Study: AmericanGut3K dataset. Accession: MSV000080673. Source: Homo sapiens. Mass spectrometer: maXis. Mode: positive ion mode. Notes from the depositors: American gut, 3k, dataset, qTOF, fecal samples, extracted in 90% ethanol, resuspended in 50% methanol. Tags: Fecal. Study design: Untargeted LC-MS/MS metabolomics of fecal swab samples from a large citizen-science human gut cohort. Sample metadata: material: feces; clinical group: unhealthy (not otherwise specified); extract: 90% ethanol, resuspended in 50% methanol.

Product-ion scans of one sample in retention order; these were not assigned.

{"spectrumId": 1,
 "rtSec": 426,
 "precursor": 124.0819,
 "peaks": [[79.049, 2], [83.061, 2], [84.046, 2], [98.063, 2], [99.946, 2], [107.065, 3], [124.086, 100]]}

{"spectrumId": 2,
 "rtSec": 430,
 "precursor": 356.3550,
 "peaks": [[75.026, 9], [93.035, 6], [97.100, 4], [99.063, 4], [101.041, 5], [107.085, 3], [114.075, 5], [117.046, 4], [117.072, 4], [123.083, 3], [131.089, 8], [140.115, 5], [143.093, 6], [147.078, 4], [156.141, 3], [165.162, 4], [213.201, 4], [228.074, 5], [240.268, 6], [245.224, 4], [265.259, 4], [268.267, 9], [282.268, 5], [307.267, 4], [321.316, 5], [332.306, 8], [338.340, 100], [339.344, 11]]}

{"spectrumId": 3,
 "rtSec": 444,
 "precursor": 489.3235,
 "peaks": [[85.100, 3], [89.059, 18], [102.067, 2], [124.080, 3], [133.085, 9], [134.088, 2], [144.078, 2], [177.110, 12], [188.106, 2], [210.118, 5], [221.142, 2], [222.150, 2], [232.121, 2], [239.239, 2], [254.146, 4], [261.126, 2], [273.231, 2], [283.260, 5], [315.236, 3], [373.209, 6], [374.233, 2], [384.751, 2], [478.336, 5], [478.850, 3], [485.302, 3], [487.325, 5], [487.822, 2], [489.323, 100]]}

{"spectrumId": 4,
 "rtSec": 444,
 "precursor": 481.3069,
 "peaks": [[83.083, 6], [87.045, 5], [89.058, 38], [131.069, 9], [133.082, 18], [166.090, 11], [180.100, 5], [188.101, 7], [210.091, 6], [210.119, 5], [219.124, 6], [221.137, 6], [232.131, 7], [271.208, 5], [283.262, 56], [284.265, 9], [285.245, 5], [374.197, 6], [377.207, 7], [460.379, 6], [469.778, 6], [471.354, 6], [473.800, 7], [478.344, 5], [479.322, 20], [481.305, 100]]}

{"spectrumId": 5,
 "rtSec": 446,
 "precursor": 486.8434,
 "peaks": [[87.043, 27], [97.103, 60], [103.119, 36], [117.063, 25], [133.086, 57], [144.077, 61], [161.111, 29], [177.115, 100], [232.127, 25], [239.236, 26], [244.070, 35], [254.142, 30], [282.180, 32], [298.683, 34], [337.254, 53], [357.267, 27], [371.240, 32], [373.218, 81], [411.095, 34], [422.250, 25], [427.312, 49], [432.713, 38], [445.333, 29], [478.172, 34], [478.340, 78], [478.831, 82], [485.299, 53], [485.334, 86]]}

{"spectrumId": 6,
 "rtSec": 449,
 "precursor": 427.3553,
 "peaks": [[83.081, 9], [91.073, 7], [97.099, 7], [125.130, 5], [137.096, 6], [146.100, 8], [149.095, 10], [151.147, 11], [153.090, 6], [156.091, 7], [163.114, 5], [165.089, 32], [185.132, 8], [191.110, 12], [199.114, 7], [218.126, 9], [219.136, 8], [231.145, 6], [261.256, 6], [276.279, 6], [305.252, 6], [339.752, 6], [345.273, 9], [353.334, 9], [369.358, 6], [399.329, 8], [399.350, 8], [427.351, 100]]}

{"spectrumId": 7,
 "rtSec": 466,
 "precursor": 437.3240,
 "peaks": [[81.072, 8], [86.065, 7], [98.983, 100], [133.087, 9], [137.043, 12], [147.121, 9], [159.118, 7], [165.167, 7], [175.142, 5], [179.142, 4], [301.290, 5], [303.117, 5], [304.018, 4], [341.360, 5], [349.358, 5], [350.123, 5], [362.169, 4], [362.669, 6], [367.152, 5], [374.328, 5], [377.253, 6], [385.262, 7], [392.308, 5], [414.205, 4], [419.374, 5], [421.377, 4], [435.345, 4], [437.319, 70]]}

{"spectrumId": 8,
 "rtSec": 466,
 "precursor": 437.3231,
 "peaks": [[85.103, 4], [98.984, 100], [99.114, 6], [99.985, 4], [100.857, 4], [109.098, 4], [120.003, 3], [133.090, 4], [135.076, 4], [177.160, 5], [179.178, 4], [186.126, 7], [243.116, 5], [253.216, 5], [267.161, 4], [303.279, 5], [316.287, 5], [335.306, 5], [335.336, 5], [357.330, 6], [361.318, 4], [391.336, 4], [395.197, 3], [396.179, 3], [419.353, 4], [435.321, 4], [435.364, 6], [437.326, 68]]}

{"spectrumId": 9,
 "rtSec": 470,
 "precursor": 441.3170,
 "peaks": [[95.087, 13], [97.101, 5], [111.116, 9], [118.086, 8], [123.106, 9], [124.120, 9], [153.160, 6], [165.140, 9], [175.144, 6], [178.102, 6], [276.153, 6], [321.319, 12], [322.322, 5], [323.311, 6], [359.296, 7], [373.761, 6], [379.207, 5], [379.301, 6], [383.310, 6], [397.887, 6], [423.301, 10], [427.396, 4], [438.326, 4], [439.160, 7], [439.223, 6], [439.310, 7], [439.428, 6], [441.321, 100]]}

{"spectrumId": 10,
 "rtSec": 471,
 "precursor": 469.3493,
 "peaks": [[86.105, 7], [91.052, 7], [95.084, 7], [111.111, 7], [122.103, 6], [123.116, 10], [163.146, 12], [168.021, 6], [176.107, 6], [183.123, 6], [184.179, 8], [187.035, 11], [190.156, 7], [205.192, 5], [254.244, 8], [284.808, 7], [289.161, 8], [289.191, 7], [289.292, 18], [349.276, 6], [372.270, 5], [405.273, 5], [421.404, 6], [427.316, 9], [452.446, 8], [466.812, 6], [467.540, 13], [469.349, 100]]}

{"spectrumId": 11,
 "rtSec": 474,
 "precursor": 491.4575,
 "peaks": [[86.101, 8], [89.057, 25], [95.085, 8], [133.084, 8], [177.111, 10], [199.122, 10], [212.200, 19], [221.136, 17], [229.229, 25], [235.117, 9], [263.238, 9], [268.281, 12], [277.220, 8], [283.257, 13], [291.170, 8], [291.303, 8], [297.279, 47], [298.282, 21], [311.251, 20], [311.296, 100], [312.299, 33], [313.315, 8], [321.116, 8], [329.106, 8], [365.352, 19], [378.186, 8], [489.355, 12], [491.455, 64]]}

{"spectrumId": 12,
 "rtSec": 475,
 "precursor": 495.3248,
 "peaks": [[85.103, 3], [89.059, 7], [95.083, 3], [98.984, 6], [99.079, 3], [109.101, 3], [131.073, 2], [133.085, 23], [134.091, 4], [175.091, 2], [177.110, 13], [213.200, 3], [221.141, 5], [265.166, 4], [267.174, 3], [267.261, 3], [309.187, 3], [311.294, 94], [312.299, 24], [313.300, 3], [425.282, 5], [433.316, 3], [442.265, 3], [485.315, 3], [492.448, 5], [493.346, 3], [493.461, 3], [495.325, 100]]}

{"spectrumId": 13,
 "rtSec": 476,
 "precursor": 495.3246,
 "peaks": [[80.051, 3], [87.042, 2], [89.058, 6], [95.084, 1], [97.101, 1], [98.984, 3], [109.100, 2], [131.068, 2], [133.085, 12], [134.089, 1], [146.096, 2], [155.096, 2], [177.118, 5], [190.168, 2], [197.083, 1], [220.206, 1], [221.138, 2], [250.266, 2], [267.266, 2], [283.162, 1], [311.293, 41], [312.296, 13], [492.464, 3], [493.317, 2], [493.353, 3], [493.468, 2], [493.537, 2], [495.322, 100]]}

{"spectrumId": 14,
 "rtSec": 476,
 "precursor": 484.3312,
 "peaks": [[85.095, 5], [89.058, 8], [100.084, 4], [109.096, 9], [120.948, 4], [125.132, 4], [144.075, 4], [155.106, 3], [166.088, 4], [173.065, 5], [184.169, 4], [185.098, 5], [188.103, 4], [194.121, 6], [221.135, 4], [228.224, 4], [241.134, 4], [267.271, 8], [298.083, 5], [311.296, 100], [312.294, 13], [375.200, 4], [415.238, 4], [464.262, 4], [466.377, 6], [481.276, 7], [481.355, 4], [482.393, 15]]}

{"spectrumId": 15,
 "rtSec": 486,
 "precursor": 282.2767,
 "peaks": [[93.071, 8], [95.081, 6], [96.079, 10], [98.099, 14], [133.085, 8], [133.106, 10], [165.160, 8], [200.199, 6], [208.210, 7], [220.207, 11], [222.222, 8], [242.284, 13], [252.276, 9], [254.286, 7], [265.250, 6], [280.240, 8], [282.276, 100]]}

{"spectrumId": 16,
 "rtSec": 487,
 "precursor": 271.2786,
 "peaks": [[98.096, 38], [141.067, 31], [173.095, 16], [188.087, 29], [213.217, 23], [230.163, 29], [255.096, 23], [271.281, 100]]}

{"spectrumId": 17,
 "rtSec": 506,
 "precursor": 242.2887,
 "peaks": [[85.100, 100], [86.102, 40], [160.084, 38], [171.071, 54], [201.134, 35]]}

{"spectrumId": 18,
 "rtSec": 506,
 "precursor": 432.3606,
 "peaks": [[95.080, 4], [98.983, 100], [116.993, 7], [137.129, 3], [143.973, 4], [149.056, 4], [151.077, 14], [164.084, 17], [166.089, 4], [167.076, 4], [173.091, 6], [179.106, 5], [188.077, 4], [191.105, 31], [192.103, 6], [203.106, 5], [204.068, 3], [207.097, 3], [213.996, 4], [217.119, 6], [228.998, 4], [237.190, 4], [267.171, 6], [281.138, 3], [393.285, 4], [414.351, 4], [415.365, 5], [430.390, 5]]}

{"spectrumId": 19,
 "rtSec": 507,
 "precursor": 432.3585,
 "peaks": [[83.087, 4], [98.983, 99], [106.065, 4], [109.104, 6], [121.063, 10], [123.094, 5], [133.110, 5], [135.127, 5], [151.071, 9], [152.082, 23], [153.049, 6], [163.109, 6], [164.083, 23], [175.135, 4], [176.081, 6], [177.091, 5], [179.990, 5], [184.073, 4], [189.089, 20], [191.107, 68], [192.107, 14], [205.120, 6], [260.088, 5], [267.173, 13], [325.307, 9], [414.342, 9], [430.338, 4], [432.361, 100]]}

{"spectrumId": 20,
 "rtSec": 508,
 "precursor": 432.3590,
 "peaks": [[80.972, 7], [98.931, 10], [98.983, 100], [99.114, 6], [116.994, 19], [151.075, 29], [159.078, 9], [164.049, 9], [164.087, 6], [167.043, 8], [167.065, 7], [176.084, 19], [177.084, 7], [180.979, 6], [183.208, 6], [187.108, 5], [190.104, 5], [191.105, 72], [192.091, 6], [192.109, 10], [203.099, 11], [223.134, 5], [247.008, 7], [267.083, 7], [267.168, 9], [393.322, 5], [415.203, 6], [432.359, 57]]}

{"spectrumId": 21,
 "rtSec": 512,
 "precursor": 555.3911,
 "peaks": [[81.067, 3], [83.061, 2], [107.084, 3], [117.089, 4], [121.099, 5], [124.082, 2], [141.069, 3], [175.128, 2], [213.165, 3], [262.254, 5], [273.248, 3], [276.276, 3], [280.257, 4], [300.306, 2], [334.773, 2], [342.760, 3], [393.287, 5], [465.362, 5], [495.410, 4], [501.454, 4], [522.440, 3], [538.487, 3], [550.420, 2], [552.377, 5], [552.508, 4], [553.352, 3], [553.401, 3], [555.386, 100]]}

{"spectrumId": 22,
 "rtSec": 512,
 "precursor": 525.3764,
 "peaks": [[83.085, 8], [98.983, 11], [105.069, 7], [117.091, 6], [121.099, 8], [123.112, 7], [131.104, 6], [135.110, 7], [146.114, 7], [147.119, 7], [175.130, 6], [183.972, 6], [195.096, 7], [227.191, 6], [291.218, 6], [291.722, 9], [347.331, 13], [361.364, 6], [403.342, 6], [403.395, 8], [466.209, 8], [505.319, 6], [509.393, 6], [522.381, 7], [522.435, 6], [522.607, 14], [523.599, 15], [525.376, 100]]}

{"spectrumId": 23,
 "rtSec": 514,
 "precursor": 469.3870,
 "peaks": [[98.986, 2], [126.021, 1], [135.119, 2], [142.123, 2], [169.156, 1], [171.017, 2], [173.018, 2], [195.115, 2], [201.810, 2], [243.808, 2], [255.168, 1], [264.270, 3], [270.237, 3], [278.027, 2], [284.016, 2], [326.292, 3], [335.305, 3], [407.344, 2], [429.335, 2], [430.390, 2], [432.418, 2], [440.324, 4], [450.382, 2], [450.435, 2], [466.535, 21], [467.375, 4], [467.540, 12], [469.386, 100]]}

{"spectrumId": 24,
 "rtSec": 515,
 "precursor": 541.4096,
 "peaks": [[90.063, 2], [117.090, 4], [165.095, 2], [171.131, 3], [226.046, 3], [257.266, 2], [268.298, 3], [282.270, 7], [283.290, 4], [312.300, 2], [338.099, 3], [351.189, 4], [361.308, 2], [364.340, 2], [372.101, 2], [451.379, 4], [481.370, 2], [481.428, 2], [483.488, 2], [495.393, 5], [520.501, 5], [523.413, 4], [538.377, 11], [538.528, 4], [538.881, 5], [539.360, 5], [539.530, 3], [541.406, 100]]}

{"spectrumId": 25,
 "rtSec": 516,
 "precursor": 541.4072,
 "peaks": [[82.036, 5], [86.056, 3], [117.090, 5], [129.089, 3], [139.066, 3], [158.114, 3], [165.088, 5], [175.130, 5], [210.077, 3], [244.170, 4], [247.244, 3], [262.253, 3], [285.306, 4], [313.288, 3], [318.324, 3], [339.275, 4], [349.359, 3], [409.261, 3], [509.341, 3], [513.996, 4], [525.436, 3], [538.364, 5], [538.526, 7], [538.835, 3], [538.882, 9], [539.385, 6], [539.536, 3], [541.406, 100]]}

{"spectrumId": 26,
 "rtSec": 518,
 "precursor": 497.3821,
 "peaks": [[86.094, 4], [98.984, 14], [109.100, 4], [125.128, 2], [137.131, 2], [140.114, 3], [160.071, 3], [195.137, 7], [208.097, 2], [209.229, 2], [240.230, 6], [248.283, 2], [257.260, 14], [267.179, 4], [272.327, 3], [275.262, 3], [324.324, 4], [341.344, 4], [343.358, 3], [427.321, 2], [437.203, 2], [462.424, 3], [494.568, 19], [495.314, 3], [495.376, 5], [495.488, 38], [495.572, 10], [497.381, 100]]}

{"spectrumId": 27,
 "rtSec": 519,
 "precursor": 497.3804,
 "peaks": [[80.052, 3], [83.084, 8], [86.094, 5], [98.980, 5], [111.118, 6], [124.077, 5], [143.111, 5], [145.101, 5], [198.092, 4], [213.154, 6], [214.187, 6], [257.258, 6], [258.260, 4], [267.257, 4], [293.196, 4], [325.336, 6], [341.319, 4], [341.351, 19], [441.282, 4], [453.827, 3], [471.141, 3], [475.391, 4], [494.522, 3], [494.564, 16], [494.856, 5], [495.489, 24], [495.566, 17], [497.381, 100]]}

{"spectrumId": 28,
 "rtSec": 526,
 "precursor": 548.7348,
 "peaks": [[99.080, 10], [115.072, 21], [117.091, 42], [126.037, 12], [146.114, 12], [147.121, 12], [173.148, 10], [175.131, 100], [178.116, 11], [211.046, 14], [233.176, 45], [267.085, 14], [278.252, 20], [279.248, 12], [282.284, 21], [311.294, 46], [349.254, 15], [432.351, 11], [517.939, 10], [529.529, 11], [532.415, 10], [532.470, 11], [533.489, 12], [543.756, 10], [545.374, 29], [545.883, 14], [546.387, 14], [546.467, 10]]}

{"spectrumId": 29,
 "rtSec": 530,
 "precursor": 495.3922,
 "peaks": [[98.984, 100], [116.994, 11], [166.167, 2], [267.172, 23], [268.176, 8], [352.875, 2], [435.365, 25], [436.332, 3], [436.363, 7], [457.348, 8], [458.344, 2], [492.558, 2]]}

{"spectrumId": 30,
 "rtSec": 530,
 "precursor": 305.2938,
 "peaks": [[94.064, 4], [109.074, 6], [135.087, 6], [175.922, 3], [213.240, 3], [248.227, 2], [262.840, 2], [279.289, 3], [290.274, 2], [303.139, 2], [303.275, 2], [305.294, 100]]}
